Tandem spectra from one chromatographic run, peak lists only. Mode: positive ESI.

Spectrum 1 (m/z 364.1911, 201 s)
mass/charge	84.044	84.080	86.096	98.095	102.055	104.052	106.048	110.072	120.080	124.113	129.102	130.053	132.048	136.076	137.082	140.070	141.102	143.121	152.106	168.068	169.133	172.116	173.120	174.111	178.135	183.116	203.104	215.143	217.138	218.138	219.133	223.157	233.150	245.134	251.150	267.111
RelativeIntensity	32	36	221	28	30	175	21	113	47	48	55	34	47	96	27	47	65	41	27	21	62	999	68	69	87	22	60	44	564	38	43	94	24	26	38	21

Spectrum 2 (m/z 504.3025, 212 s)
mass/charge	86.096	120.067	143.117	145.098	146.101	147.077	159.077	171.113	173.093	173.131	174.097	175.092	183.112	185.091	185.165	186.169	187.109	199.143	199.180	201.122	203.101	205.082	213.090	213.160	215.140	227.138	229.121	229.155	233.150	234.154	245.084	261.090	272.161	273.163	302.137	385.245
RelativeIntensity	207	31	28	350	28	27	30	29	999	60	50	71	39	36	150	37	31	33	43	57	55	27	48	81	78	76	32	35	112	32	27	31	402	39	53	27

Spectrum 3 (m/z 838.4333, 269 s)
mass/charge	136.075	166.087	169.097	185.131	229.119	233.130	234.132	249.160	261.124	262.125	277.158	278.151	281.114	282.182	332.161	346.214	374.209	375.210	392.185	394.200	417.249	445.245	446.254	487.289	489.236	490.240	530.333	558.327	559.323	654.314	655.315	656.322	673.362	725.347	820.422	838.431
RelativeIntensity	107	46	49	76	133	664	101	42	654	136	47	78	91	95	52	61	426	111	67	94	87	158	47	49	568	108	61	168	42	999	371	59	72	85	42	258

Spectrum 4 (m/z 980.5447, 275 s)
mass/charge	120.081	171.113	199.109	199.182	227.176	228.178	239.103	265.120	284.199	301.230	318.182	319.189	329.225	340.150	340.261	344.160	362.170	397.281	403.270	419.194	431.266	432.267	437.203	438.207	439.209	442.309	516.355	517.362	544.349	545.358	584.271	641.290	742.453	754.378	905.509	980.543
RelativeIntensity	41	74	145	69	125	27	68	41	64	33	155	26	49	56	25	51	39	71	66	40	198	72	999	261	50	36	165	52	128	54	86	44	27	65	36	415

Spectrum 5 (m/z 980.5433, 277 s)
mass/charge	120.080	171.113	181.099	199.108	199.180	227.176	239.103	284.197	318.183	319.185	329.224	334.178	340.155	340.264	344.163	362.174	397.281	403.270	419.192	431.266	432.268	437.204	438.208	439.207	516.354	517.357	544.350	545.354	566.264	584.271	641.290	742.450	754.374	755.375	905.508	980.542
RelativeIntensity	28	62	26	139	56	94	87	35	117	39	78	25	57	27	40	38	69	68	60	174	51	999	263	26	201	44	144	37	44	74	30	26	32	26	62	410

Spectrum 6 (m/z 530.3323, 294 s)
mass/charge	110.072	137.062	144.105	156.031	215.138	236.151	277.179	415.319	494.295	512.324	513.320	530.332
RelativeIntensity	31	31	26	24	38	85	32	27	45	323	73	999

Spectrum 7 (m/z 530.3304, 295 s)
mass/charge	137.061	144.101	156.033	161.130	321.266	397.311	494.294	512.321	513.326	530.333
RelativeIntensity	38	34	174	39	40	35	69	278	64	999

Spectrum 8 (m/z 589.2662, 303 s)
mass/charge	215.139	241.133	243.114	269.129	270.132	271.140	285.125	303.133	304.141	463.203	464.222	529.241	535.232	553.247	571.246
RelativeIntensity	25	20	49	999	241	28	61	156	30	28	22	96	27	41	37

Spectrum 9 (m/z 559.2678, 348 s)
mass/charge	142.939	144.932	538.376	539.375	559.267
RelativeIntensity	162	22	28	24	999

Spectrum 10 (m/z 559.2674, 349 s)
mass/charge	142.938	538.368	559.269
RelativeIntensity	248	67	999

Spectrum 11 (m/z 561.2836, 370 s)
mass/charge	142.939	160.950	437.194	559.276	561.284
RelativeIntensity	169	11	8	7	999

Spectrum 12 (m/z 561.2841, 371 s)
mass/charge	142.939	144.936	368.325	559.272	561.283
RelativeIntensity	139	10	5	8	999

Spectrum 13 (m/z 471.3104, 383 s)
mass/charge	198.972	200.951	236.152	259.059	379.164	471.309
RelativeIntensity	87	53	52	60	91	999

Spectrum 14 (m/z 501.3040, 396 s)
mass/charge	184.070	198.975	199.979	339.254	409.172	410.178	498.380	499.385	501.304
RelativeIntensity	33	351	41	32	338	103	108	61	999

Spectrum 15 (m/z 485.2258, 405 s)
mass/charge	104.106	124.937	184.074	198.975	199.977	200.979	216.985	257.019	331.226	393.179	394.182	395.190	411.189	482.362	485.225
RelativeIntensity	21	75	40	999	41	12	65	15	12	963	176	47	15	23	256

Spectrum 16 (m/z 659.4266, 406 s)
mass/charge	198.977	327.193	328.197	393.174	485.228	486.228	641.418	642.420	657.418	659.428
RelativeIntensity	34	25	15	13	49	17	20	25	28	999

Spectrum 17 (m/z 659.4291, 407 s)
mass/charge	327.188	485.227	486.228	641.417	656.396	657.403	659.427
RelativeIntensity	20	65	26	24	20	20	999

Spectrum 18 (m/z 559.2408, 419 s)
mass/charge	124.938	198.975	199.982	216.985	467.195	468.196	469.199	501.355	538.386	559.240
RelativeIntensity	57	999	40	33	854	186	55	25	25	317

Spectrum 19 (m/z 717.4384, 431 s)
mass/charge	184.073	555.388	556.398	601.258	717.438
RelativeIntensity	96	103	35	58	999

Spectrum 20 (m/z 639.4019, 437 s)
mass/charge	215.147	221.154	547.345	549.356	550.373	601.258	621.394	622.400	623.402	636.251	639.400
RelativeIntensity	52	40	82	56	32	55	95	43	48	51	999

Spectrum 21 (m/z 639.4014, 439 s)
mass/charge	547.341	549.356	601.270	603.384	621.394	622.399	637.278	639.403
RelativeIntensity	71	53	72	73	105	70	67	999

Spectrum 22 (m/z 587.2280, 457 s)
mass/charge	200.952	437.196	455.222	456.228	481.209	482.207	483.218	484.224	485.228	486.246	487.216	496.185	499.206	500.218	511.212	512.218	513.230	514.233	515.239	527.207	528.208	529.224	543.240	544.247	545.252	546.279	587.229
RelativeIntensity	21	15	55	30	28	20	164	101	31	26	31	16	36	31	181	73	72	25	14	121	32	37	153	55	35	15	999

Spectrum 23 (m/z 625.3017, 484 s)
mass/charge	291.938	311.949	331.954	349.213	352.952	393.972	413.979	415.973	455.986	475.993	477.989	479.248	540.007	541.012	552.271	553.276	558.016	565.285	566.287	622.029	623.031	625.303
RelativeIntensity	12	11	18	15	12	35	24	28	25	42	62	11	148	28	33	16	53	24	14	999	264	93

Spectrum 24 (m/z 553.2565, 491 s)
mass/charge	349.212	350.214	419.184	551.236	553.255
RelativeIntensity	153	46	46	50	999

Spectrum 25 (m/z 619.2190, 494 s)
mass/charge	289.944	331.955	352.946	393.971	413.979	415.977	455.989	471.220	472.227	473.230	474.242	475.244	475.994	477.992	487.215	488.220	489.227	490.238	491.243	497.197	498.207	499.211	500.219	501.226	515.205	517.228	532.210	533.216	534.226	535.230	540.007	541.009	558.019	559.200	561.211	619.220
RelativeIntensity	97	104	67	218	156	154	201	73	623	366	575	183	251	385	103	147	141	142	65	140	141	218	199	84	86	68	600	285	875	174	999	63	303	132	107	517

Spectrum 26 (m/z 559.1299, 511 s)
mass/charge	225.063	357.062	377.203	517.235	559.133
RelativeIntensity	31	30	34	36	999

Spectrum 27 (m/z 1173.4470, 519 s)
mass/charge	587.230	588.232	589.245	590.248	591.250
RelativeIntensity	773	295	999	326	45

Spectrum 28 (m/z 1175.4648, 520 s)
mass/charge	587.229	588.232	589.244	590.248	591.251
RelativeIntensity	940	382	999	360	70

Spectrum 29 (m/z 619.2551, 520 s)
mass/charge	289.945	331.957	351.960	393.972	413.981	415.978	455.989	475.992	477.992	483.219	485.237	500.226	501.230	502.230	503.243	511.216	513.219	515.245	517.263	527.209	528.214	540.006	543.244	545.221	546.227	547.237	548.241	558.018	559.235	560.239	561.249	587.231	588.234	589.242	590.243	619.255
RelativeIntensity	36	60	35	111	65	62	122	104	157	42	36	42	89	48	27	26	27	72	36	57	56	467	38	45	122	46	48	134	101	50	33	183	88	105	38	999

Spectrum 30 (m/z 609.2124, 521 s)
mass/charge	142.937	200.952	505.197	506.201	507.216	533.194	534.198	535.207	536.216	537.225	539.236	550.267	567.236	606.238	607.249	609.210
RelativeIntensity	68	58	38	44	40	267	87	179	40	97	38	32	39	82	67	999

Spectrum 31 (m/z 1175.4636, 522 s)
mass/charge	587.230	588.232	589.244	590.247	591.252
RelativeIntensity	674	264	999	347	72

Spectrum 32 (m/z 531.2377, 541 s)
mass/charge	80.948	184.888	185.889	283.265	430.212	442.226	443.226	444.228	456.232	457.237	458.246	459.254	475.236	529.224	529.421	531.238
RelativeIntensity	21	114	29	54	28	21	43	24	21	26	88	50	26	122	29	999

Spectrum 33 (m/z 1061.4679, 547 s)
mass/charge	529.223	530.228	531.240	532.243	533.247
RelativeIntensity	328	147	999	354	69

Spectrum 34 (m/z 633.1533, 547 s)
mass/charge	123.042	145.050	184.889	633.150
RelativeIntensity	24	38	24	999

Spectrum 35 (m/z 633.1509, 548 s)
mass/charge	127.040	145.046	184.891	492.486	633.149
RelativeIntensity	38	43	81	42	999

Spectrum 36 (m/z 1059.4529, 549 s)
mass/charge	529.224	530.227	531.239	532.244	533.246
RelativeIntensity	999	361	794	302	56

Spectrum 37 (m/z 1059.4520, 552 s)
mass/charge	190.902	529.224	530.229	531.237	532.242	533.246	783.571
RelativeIntensity	11	999	399	732	233	30	10

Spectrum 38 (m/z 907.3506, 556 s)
mass/charge	184.076	305.979	515.197	907.350
RelativeIntensity	8	9	13	999

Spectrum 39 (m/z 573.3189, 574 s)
mass/charge	123.043	125.936	126.944	184.893	223.072	224.077	266.088	284.819	470.377	476.323	477.326	491.347	492.352	493.365	509.351	573.322
RelativeIntensity	36	117	202	43	184	38	33	47	38	76	40	162	74	58	36	999

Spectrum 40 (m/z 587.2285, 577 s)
mass/charge	347.103	455.229	456.226	481.202	482.214	483.220	484.222	485.232	486.247	502.235	511.216	512.218	513.231	514.237	527.210	528.207	529.224	530.229	543.236	544.242	545.252	587.228
RelativeIntensity	45	75	56	45	53	124	86	162	68	83	185	54	130	67	98	48	88	45	91	85	60	999

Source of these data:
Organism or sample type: Kyphosus hawaiiensis
Mass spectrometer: maXis
Preparation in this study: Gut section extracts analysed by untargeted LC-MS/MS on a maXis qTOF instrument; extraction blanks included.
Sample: setting: farmed; treatment: Sargassum diet; material: gut (foregut or midgut)
Title: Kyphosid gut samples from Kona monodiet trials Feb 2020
